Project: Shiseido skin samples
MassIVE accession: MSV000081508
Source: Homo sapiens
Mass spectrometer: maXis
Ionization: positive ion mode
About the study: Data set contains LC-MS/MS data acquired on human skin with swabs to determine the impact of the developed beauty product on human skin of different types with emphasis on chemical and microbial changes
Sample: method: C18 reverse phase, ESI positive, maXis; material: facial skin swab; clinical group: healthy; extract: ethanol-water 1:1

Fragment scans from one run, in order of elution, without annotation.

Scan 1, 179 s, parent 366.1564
Product m/z;Abundance
113.0236;2
114.0539;1
149.0573;1
163.0723;1
180.0993;2
181.0497;1
206.1174;1
214.1299;1
232.1329;1
236.1638;1
252.1118;1
254.1505;2
256.0938;1
260.1925;1
268.1873;1
276.1256;2
277.1224;1
282.0936;1
294.1310;14
301.1847;1
308.2181;3
322.1267;1
328.1652;1
328.2053;1
329.1554;1
349.1506;1
350.1208;1
366.1544;100

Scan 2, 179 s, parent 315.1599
Product m/z;Abundance
105.0699;9
115.0404;10
119.0008;11
133.0895;15
149.0632;15
161.0313;13
174.9747;12
177.1134;23
181.0510;17
193.0454;8
193.1591;11
196.0850;15
197.1161;8
204.0383;8
210.0446;13
211.0951;22
233.0715;10
251.0802;10
260.8922;10
262.1224;12
265.1674;9
272.9274;10
275.0829;8
277.0947;9
278.9186;11
293.1418;10
299.2912;12
315.1570;100

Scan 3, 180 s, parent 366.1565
Product m/z;Abundance
93.0717;15
107.0844;14
107.9694;17
122.0681;17
133.0873;20
158.1192;16
159.1172;16
171.1001;16
175.1365;17
189.0438;12
219.0140;12
224.0594;17
236.8655;13
243.1530;24
259.1278;17
264.9787;15
271.8920;14
282.9415;19
294.1447;14
301.0681;13
306.1286;15
308.2238;15
332.1364;11
337.1662;100
344.1335;14
351.2384;12
356.9063;13
364.4216;13

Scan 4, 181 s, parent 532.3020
Product m/z;Abundance
118.0861;63
133.0887;100
168.1013;53
207.1273;88
236.1217;50
267.1467;73
269.0720;55
270.9304;77
272.0194;76
272.1602;48
301.3704;67
340.1491;53
347.1767;51
350.9244;51
373.1786;76
404.4841;71
411.2187;43
412.5034;82
418.3316;64
434.0726;43
443.1024;50
467.1942;57
472.2575;48
507.4946;87
508.0352;47
516.1675;60
519.0054;64
530.7852;46

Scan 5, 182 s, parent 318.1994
Product m/z;Abundance
89.0605;80
102.0668;6
107.0735;6
131.0766;8
133.0869;100
134.0882;10
151.0982;7
155.0981;9
175.0948;6
177.1122;58
199.1280;8
221.1393;20
239.1500;5
283.1761;9
297.0965;6

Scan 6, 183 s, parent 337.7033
Product m/z;Abundance
89.0580;100
122.9876;26
133.0872;91
152.9484;28
159.1011;35
161.0621;30
164.9996;27
166.0883;37
173.0734;33
177.1008;27
183.0821;33
215.9003;34
221.1364;63
233.0694;49
241.0394;30
275.1251;34
283.1757;53
290.8944;42
293.2268;31
313.0962;27
315.6601;47
316.1129;32
317.9995;31
318.9760;28
321.2101;35
323.1162;27
329.1799;30
331.3841;27

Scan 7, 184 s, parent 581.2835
Product m/z;Abundance
201.0927;2
226.0838;1
231.1088;1
233.1175;1
253.1323;1
291.0967;1
348.0919;1
351.0836;1
366.0052;1
419.1598;1
428.8505;1
431.2437;1
437.2329;1
472.0429;1
482.5490;1
482.9478;1
495.2410;2
523.2706;11
524.2796;3
525.0591;1
525.2868;2
530.2206;1
534.2673;1
542.4457;1
543.1913;1
562.3525;1
578.3345;1
581.2774;100

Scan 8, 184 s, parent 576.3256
Product m/z;Abundance
103.0408;26
117.0662;10
147.0593;9
173.0602;9
191.0957;8
219.1203;9
229.0711;9
247.1446;8
309.1962;11
323.1743;7
332.8667;7
333.0325;8
359.0600;10
377.8156;8
385.2147;8
395.8308;8
428.8351;7
456.2626;8
463.0130;8
496.1316;8
511.8958;9
514.3039;8
549.5071;10
555.2089;11
559.2936;8
565.6125;7
574.7820;15
576.3218;100

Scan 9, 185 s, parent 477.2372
Product m/z;Abundance
102.0910;77
181.0519;37
209.0125;76
234.0801;77
251.0811;59
253.0889;60
271.0374;47
293.0451;59
308.8841;40
322.1257;50
329.0456;63
337.0711;51
337.1435;77
365.8642;61
377.0342;61
388.0888;81
388.9051;87
392.9603;80
396.8287;47
398.0116;63
415.9128;48
420.2276;45
422.1741;49
459.0777;61
459.2437;72
466.1394;98
470.0951;86
474.1591;100

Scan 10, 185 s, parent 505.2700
Product m/z;Abundance
119.0861;23
133.0871;20
136.1173;15
149.0636;18
167.0671;18
175.1335;16
187.0739;14
193.1587;69
194.1652;16
207.0632;13
211.1707;100
212.1720;12
213.1744;17
230.0513;12
318.2164;14
326.1373;19
336.0838;17
369.8280;20
373.2151;13
376.0213;12
385.3762;15
388.8947;13
390.0517;15
390.9775;13
460.7474;16
498.4835;23
498.5741;18
498.9935;13

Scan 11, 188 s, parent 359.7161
Product m/z;Abundance
89.0610;100
133.0880;64
149.0977;37
173.0799;24
174.0114;34
177.1149;25
188.1095;42
192.0259;26
209.0415;33
218.8684;25
227.0627;23
233.0462;27
239.1396;22
245.1895;31
249.1175;27
261.0781;29
263.0774;50
280.1503;36
284.1851;28
319.0890;30
325.0345;35
337.1823;44
340.2175;23
342.1513;28
343.0527;27
343.0788;23
351.1948;48
358.1628;42

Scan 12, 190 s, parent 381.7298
Product m/z;Abundance
89.0597;46
133.0875;100
134.0930;16
144.0768;14
166.0885;14
175.0969;11
177.1133;60
188.1048;57
207.0555;10
210.1155;25
221.1393;13
232.1279;18
233.0688;18
234.0701;10
240.1156;13
251.0814;9
254.1431;16
276.1570;12
277.0947;11
305.1615;13
337.1710;12
343.9755;8
351.2104;15
359.1856;30
362.7316;11
373.2123;54
373.7130;14
374.2140;18

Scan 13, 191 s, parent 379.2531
Product m/z;Abundance
89.0617;44
133.0880;100
147.1022;16
177.1119;68
188.1028;54
189.0397;42
199.1312;17
239.1444;16
240.1130;22
251.0802;17
259.0895;18
261.1646;17
277.1037;15
284.1770;20
285.0615;18
309.1932;29
317.1378;16
317.9050;19
329.1869;23
338.9203;20
359.1874;66
359.6840;26
360.2530;17
360.8689;17
362.7221;25
363.2300;21
372.0020;20
377.1497;21

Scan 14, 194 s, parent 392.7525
Product m/z;Abundance
89.0600;56
133.0863;100
135.1031;17
144.0769;41
144.1105;13
166.0898;40
177.1111;53
181.0594;16
194.0851;13
195.1247;21
219.0496;12
221.1388;36
239.1521;17
251.0223;12
262.1212;13
265.1631;11
266.8763;16
278.9995;12
279.1555;14
283.1753;13
299.1680;15
349.1919;17
353.2127;14
373.2531;15
374.8997;25
384.2397;22
390.2633;13
391.2493;19

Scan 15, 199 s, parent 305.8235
Product m/z;Abundance
90.0656;2
133.0883;2
139.0471;3
147.0250;2
152.0629;2
160.0579;2
163.0271;5
174.0753;5
183.0778;3
189.0414;12
196.0895;4
198.0809;2
205.0994;3
207.0571;4
208.0598;3
219.0799;2
225.0621;2
227.1047;3
233.0687;13
240.1110;9
249.1165;5
251.0819;11
262.1274;6
271.1302;6
274.0973;2
277.0979;16
303.1145;4
305.8207;100

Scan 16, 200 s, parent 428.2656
Product m/z;Abundance
89.0833;64
102.0956;5
131.1064;6
133.1220;100
134.1258;7
155.1407;14
164.1499;5
177.1602;37
178.1616;5
195.1763;4
199.1760;14
221.1962;13
265.2346;6
327.2883;7

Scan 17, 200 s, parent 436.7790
Product m/z;Abundance
89.0837;71
107.0964;4
131.1042;5
133.1210;100
134.1218;7
144.1153;6
166.1339;6
175.1440;8
177.1594;44
177.1983;4
188.1539;10
199.1807;5
210.1700;8
221.1975;32
239.2184;5
254.2069;5
283.2483;13
309.2789;4
327.2842;6
428.3768;8

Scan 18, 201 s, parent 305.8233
Product m/z;Abundance
153.0447;81
163.0672;75
173.1183;65
193.1074;37
202.1015;68
209.0950;84
211.1304;63
227.1586;100
227.9421;64
251.1535;78
252.9715;60
273.1030;60

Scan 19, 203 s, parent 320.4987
Product m/z;Abundance
89.0848;79
91.0917;58
109.0964;48
133.1193;80
177.1520;31
182.1653;28
183.0391;53
189.0901;59
196.1338;45
205.0593;26
207.1115;50
209.1291;67
218.1572;100
231.1709;49
232.9936;67
233.1319;73
237.9882;30
249.1857;35
251.1433;72
259.1536;26
277.1664;76
277.1982;31
282.0000;33
301.2147;41
303.1903;34
305.1690;36
305.3087;25
311.1775;45

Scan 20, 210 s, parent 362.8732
Product m/z;Abundance
87.0414;8
89.0597;58
102.0685;6
107.0704;7
124.0786;5
133.0862;100
137.0641;4
142.0901;4
146.0939;6
174.0733;4
175.0941;5
177.1128;40
178.1169;5
189.0428;4
199.1249;7
207.0565;5
221.1384;15
239.1530;6
240.1162;5
243.1471;5
251.0782;8
277.0967;6
283.1739;17
284.1434;5
309.1878;6
321.1273;5
327.2039;10

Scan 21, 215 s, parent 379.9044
Product m/z;Abundance
89.0602;52
107.0710;6
124.0827;8
133.0867;100
158.0989;7
164.1209;6
177.1137;49
177.1429;6
188.1124;10
194.1154;5
196.1334;8
205.9953;8
210.1148;26
221.1361;12
230.1983;7
265.1629;8
283.1723;20
287.1482;7
301.1335;7
309.1935;6
324.8723;9
327.1964;9
342.2969;7
349.1768;7
355.8659;7
361.0967;8
369.4012;6
371.2406;6

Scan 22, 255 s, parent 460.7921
Product m/z;Abundance
89.0597;48
103.0761;90
117.0912;20
133.0880;100
142.0939;27
155.0970;28
173.0810;20
174.0731;30
177.1147;62
191.1322;65
213.0432;20
214.9852;21
224.1391;22
234.0049;28
261.1420;22
275.1504;29
283.1711;28
293.0264;23
297.1747;22
314.8414;26
321.1169;20
342.8438;25
347.9297;20
366.6904;21
382.1855;24
403.1652;20
419.2588;26
448.1871;36

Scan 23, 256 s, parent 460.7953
Product m/z;Abundance
89.0609;100
103.0744;32
115.0807;39
144.1126;33
146.0976;43
147.1012;40
161.0620;35
177.1116;56
180.1083;37
186.9222;33
199.0961;37
205.0674;47
229.0349;38
239.1441;47
251.0854;71
324.9307;31
336.0011;35
352.4081;33
363.8245;33
393.1235;39
403.2706;42
421.2416;50
432.4511;38
432.7951;38
440.9231;32
441.1999;37
441.9085;55
455.6763;32

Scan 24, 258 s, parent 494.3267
Product m/z;Abundance
89.0579;42
102.0703;12
103.0765;100
113.0642;15
133.0859;58
135.0935;21
147.1022;61
147.1333;13
151.0944;15
177.1122;76
183.1289;14
188.1090;14
191.1269;25
195.1075;17
213.1408;13
217.1062;13
239.1455;12
251.0677;14
253.1699;13
271.1181;12
277.0982;12
283.1747;33
297.9823;13
391.1730;13
399.8540;12
431.2550;14
437.7115;14
443.2383;13

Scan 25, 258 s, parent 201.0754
Product m/z;Abundance
111.1132;9
146.0687;13
159.0641;6
160.9881;7
165.1346;11
182.9954;8
183.0255;8
183.1384;6
201.0747;100

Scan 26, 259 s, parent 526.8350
Product m/z;Abundance
89.0594;50
103.0756;100
117.0907;34
124.0787;15
133.0857;51
147.1046;24
161.1170;11
177.1131;50
199.0950;11
199.1239;12
221.1367;27
233.0770;20
239.1392;13
243.1162;20
251.0854;10
253.1571;10
262.1267;13
268.1593;13
277.1001;12
283.1750;21
327.2018;12
405.1715;10
450.2556;10
482.2754;14
505.6697;11
513.2783;17
524.3011;11
525.2758;11

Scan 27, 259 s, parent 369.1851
Product m/z;Abundance
101.0612;18
147.1036;25
157.0789;17
168.0888;13
184.0750;32
212.0733;100
213.0740;28
214.0743;12
225.1050;11
231.1012;17
236.0800;12
245.1059;14
250.8657;16
270.1331;16
280.1157;16
291.0608;12
306.8969;11
314.8596;14
321.9159;18
324.0594;13
329.8676;14
331.2303;17
341.0468;20
351.2411;14
357.9373;13
361.0773;19
367.2112;21
369.1798;75

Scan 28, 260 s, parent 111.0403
Product m/z;Abundance
79.5178;23
82.3947;22
87.0058;41
89.5070;26
90.5278;20
98.5119;87
99.5331;100
99.9700;6
100.0298;20
108.5366;20

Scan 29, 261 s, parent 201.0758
Product m/z;Abundance
97.9738;6
164.1051;6
179.0943;11
189.0423;3
194.9930;4
201.0732;100

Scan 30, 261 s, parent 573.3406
Product m/z;Abundance
89.0589;2
103.0750;23
103.1009;3
117.0908;5
133.0890;7
147.1005;16
158.0919;3
161.1175;3
175.1103;3
177.1152;9
178.1275;3
191.1229;3
207.0541;3
209.1373;5
216.1211;3
238.1443;3
241.1488;3
253.1582;3
268.1587;4
320.8969;3
432.4844;2
539.2900;3
560.8072;2
565.3078;3
570.3269;5
570.8508;15
571.3563;8
573.3360;100
